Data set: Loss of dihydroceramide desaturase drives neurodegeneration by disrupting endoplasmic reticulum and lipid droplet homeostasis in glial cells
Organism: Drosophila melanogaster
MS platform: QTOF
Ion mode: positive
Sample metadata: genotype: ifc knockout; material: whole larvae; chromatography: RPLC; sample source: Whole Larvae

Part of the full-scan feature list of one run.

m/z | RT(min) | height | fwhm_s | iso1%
424.283 | 9.14 | 1.3e3 | 5 | -
228.197 | 9.14 | 2.8e3 | 7 | -
408.309 | 9.16 | 1.4e3 | 7 | -
554.176 | 9.17 | 7.8e3 | 6 | 51
371.101 | 9.17 | 4.3e3 | 5 | 38
225.209 | 9.24 | 4.1e3 | 107 | 20
440.860 | 9.25 | 2.8e3 | 330 | -
453.229 | 9.35 | 2.2e3 | 104 | -
439.213 | 9.38 | 1.9e3 | 103 | -
172.134 | 9.43 | 1.2e3 | 40 | -
123.093 | 9.45 | 1.8e3 | 3 | -
227.207 | 9.47 | 1.7e3 | 102 | -
540.352 | 9.61 | 1.8e3 | 7 | -
517.367 | 9.63 | 3.3e3 | 6 | 31
539.349 | 9.63 | 4.9e3 | 7 | -
110.070 | 9.63 | 1.5e3 | 19 | -
555.323 | 9.63 | 1.4e3 | 5 | -
618.487 | 9.64 | 1.4e3 | 7 | 50
135.084 | 9.65 | 2.5e3 | 149 | -
387.304 | 9.66 | 1.7e3 | 6 | -
303.226 | 9.67 | 1.3e3 | 23 | -
408.308 | 9.68 | 1.5e3 | 8 | -
411.326 | 9.82 | 2.8e3 | 6 | -
399.209 | 9.91 | 1.6e3 | 116 | -
543.382 | 9.93 | 2.7e3 | 7 | 40
644.502 | 9.94 | 1.3e3 | 8 | -
413.321 | 9.94 | 1.2e3 | 6 | -
565.364 | 9.95 | 4.5e3 | 6 | 44
241.222 | 10.00 | 3.3e3 | 106 | -
112.088 | 10.05 | 1.3e3 | 9 | -
123.090 | 10.10 | 2.0e3 | 164 | -
458.421 | 10.11 | 1.4e3 | 6 | -
450.379 | 10.22 | 1.7e3 | 8 | -
456.338 | 10.23 | 2.2e3 | 7 | -
455.334 | 10.26 | 6.3e3 | 8 | -
471.309 | 10.26 | 1.2e3 | 7 | -
288.915 | 10.27 | 1.7e3 | 76 | -
1603.061 | 10.39 | 4.2e3 | 8 | -
1279.647 | 10.39 | 4.1e3 | 8 | -
1604.552 | 10.39 | 3.9e3 | 8 | -
1605.051 | 10.39 | 2.5e3 | 7 | -
1279.247 | 10.40 | 4.7e3 | 8 | 27
1604.303 | 10.40 | 4.2e3 | 8 | 44
1279.848 | 10.40 | 3.1e3 | 9 | -
1600.057 | 10.41 | 5.6e3 | 8 | -
1279.447 | 10.41 | 5.0e3 | 8 | 18
1604.802 | 10.41 | 3.5e3 | 8 | -
1279.046 | 10.41 | 3.5e3 | 7 | -
1598.303 | 10.41 | 7.4e3 | 8 | 274
1603.560 | 10.41 | 4.1e3 | 8 | 107
1598.053 | 10.41 | 2.4e3 | 8 | -
1284.043 | 10.41 | 2.1e3 | 6 | -
1602.560 | 10.41 | 2.1e3 | 5 | -
1600.557 | 10.41 | 1.5e3 | 9 | -
1609.795 | 10.41 | 1.5e3 | 9 | 52
1284.243 | 10.41 | 1.4e3 | 9 | -
1605.553 | 10.41 | 1.3e3 | 7 | -
1602.810 | 10.42 | 2.6e3 | 8 | 163
510.355 | 10.42 | 2.6e3 | 6 | 35
1283.843 | 10.42 | 1.9e3 | 9 | -
1278.846 | 10.42 | 1.6e3 | 7 | -
1280.049 | 10.43 | 2.0e3 | 7 | -
1283.644 | 10.43 | 1.8e3 | 8 | 37
1610.298 | 10.43 | 1.3e3 | 9 | -
1283.442 | 10.45 | 1.3e3 | 9 | 72
462.844 | 10.50 | 1.6e3 | 209 | -
470.420 | 10.53 | 1.3e3 | 9 | -
703.510 | 10.56 | 1.4e3 | 11 | 82
453.229 | 10.60 | 1.8e3 | 19 | -
152.107 | 10.60 | 1.5e3 | 7 | -
899.504 | 10.60 | 1.2e3 | 5 | 53
681.495 | 10.65 | 1.9e3 | 7 | 79
242.917 | 10.66 | 4.6e3 | 144 | -
317.241 | 10.69 | 2.9e3 | 143 | -
1085.613 | 10.74 | 5.5e3 | 8 | 29
1085.947 | 10.75 | 4.2e3 | 7 | -
659.482 | 10.75 | 2.0e3 | 7 | 75
310.311 | 10.75 | 2.2e3 | 7 | 32
1084.944 | 10.76 | 3.1e3 | 6 | 175
1086.282 | 10.76 | 2.2e3 | 8 | -
622.444 | 10.78 | 4.8e3 | 7 | 44
468.441 | 10.81 | 2.7e3 | 7 | 39
637.469 | 10.82 | 2.1e3 | 11 | -
81.913 | 10.82 | 1.4e3 | 23 | -
123.090 | 10.85 | 1.7e3 | 22 | -
637.971 | 10.88 | 1.4e3 | 15 | -
125.986 | 10.88 | 1.3e3 | 14 | -
615.457 | 10.94 | 2.3e3 | 8 | 71
318.241 | 10.98 | 2.2e3 | 18 | -
167.154 | 10.98 | 1.5e3 | 38 | -
593.443 | 10.99 | 2.0e3 | 12 | 56
726.708 | 11.00 | 1.2e3 | 21 | -
663.195 | 11.01 | 1.3e3 | 9 | -
296.259 | 11.02 | 3.8e3 | 11 | -
280.264 | 11.02 | 3.3e3 | 9 | -
557.249 | 11.02 | 2.3e3 | 8 | -
798.699 | 11.02 | 1.6e3 | 8 | 56
397.272 | 11.03 | 5.5e3 | 10 | -
770.651 | 11.03 | 3.0e3 | 7 | -
625.587 | 11.03 | 3.0e3 | 13 | -
